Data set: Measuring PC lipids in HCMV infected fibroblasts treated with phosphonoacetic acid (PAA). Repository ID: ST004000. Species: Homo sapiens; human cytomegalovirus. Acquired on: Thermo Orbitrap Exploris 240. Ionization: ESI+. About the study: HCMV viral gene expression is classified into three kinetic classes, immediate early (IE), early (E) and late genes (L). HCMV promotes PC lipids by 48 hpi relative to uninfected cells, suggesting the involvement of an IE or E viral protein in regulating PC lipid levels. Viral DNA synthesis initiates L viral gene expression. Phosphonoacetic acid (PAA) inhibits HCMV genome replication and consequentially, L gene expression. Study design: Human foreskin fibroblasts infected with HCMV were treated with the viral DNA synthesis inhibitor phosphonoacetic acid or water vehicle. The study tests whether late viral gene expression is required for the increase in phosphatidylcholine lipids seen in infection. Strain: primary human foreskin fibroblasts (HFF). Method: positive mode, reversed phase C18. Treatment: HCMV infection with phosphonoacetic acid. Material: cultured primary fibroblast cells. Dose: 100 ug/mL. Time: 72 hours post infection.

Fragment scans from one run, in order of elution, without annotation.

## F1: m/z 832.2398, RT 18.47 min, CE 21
# strong, above 30% of base peak
832.2399,355.0703
# medium, 10-30%
429.0907,415.0386,299.0615
# weak, below 10%
694.6437,285.0103,281.0507,239.0957,221.0844

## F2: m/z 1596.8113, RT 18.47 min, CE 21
# strong, above 30% of base peak
1202.4385,746.0684,619.1335,562.6595,531.1118,520.3431,337.8353

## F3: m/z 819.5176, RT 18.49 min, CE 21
# strong, above 30% of base peak
340.8524,312.2679,156.1747,147.1413

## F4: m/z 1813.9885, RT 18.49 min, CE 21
# strong, above 30% of base peak
1790.1338,1295.3182,479.9988,353.1555,241.3600,198.2537,187.4041

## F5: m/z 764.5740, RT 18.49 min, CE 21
# strong, above 30% of base peak
764.5737,102.1276

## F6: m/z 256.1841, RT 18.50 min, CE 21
# strong, above 30% of base peak
256.1841
# weak, below 10%
194.0093

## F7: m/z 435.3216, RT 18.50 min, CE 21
# strong, above 30% of base peak
435.3231
# medium, 10-30%
336.1312,327.3712,304.9675,166.8529,109.9127,103.9272,80.0428

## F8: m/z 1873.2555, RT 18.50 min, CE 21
# strong, above 30% of base peak
203.0855
# medium, 10-30%
1222.4103,1001.4186,732.2086,628.4366,282.4404,224.4419,206.0166,201.4171,192.7362

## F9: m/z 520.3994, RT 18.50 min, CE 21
# strong, above 30% of base peak
263.6293,182.7267,148.4396,141.5231,139.9448,84.2298,77.0580

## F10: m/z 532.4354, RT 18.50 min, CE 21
# strong, above 30% of base peak
142.1225
# medium, 10-30%
495.1546,476.7260,463.4914,340.0631,242.2793,140.0719,95.9020,58.0361,56.9051

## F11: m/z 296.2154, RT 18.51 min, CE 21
# strong, above 30% of base peak
296.2153,207.1855
# medium, 10-30%
125.1073

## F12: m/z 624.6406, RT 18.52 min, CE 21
# strong, above 30% of base peak
624.6337,88.1120
# medium, 10-30%
565.5644,239.0956
# weak, below 10%
537.5329,412.7099,295.1039,212.1255,135.9208,91.0211
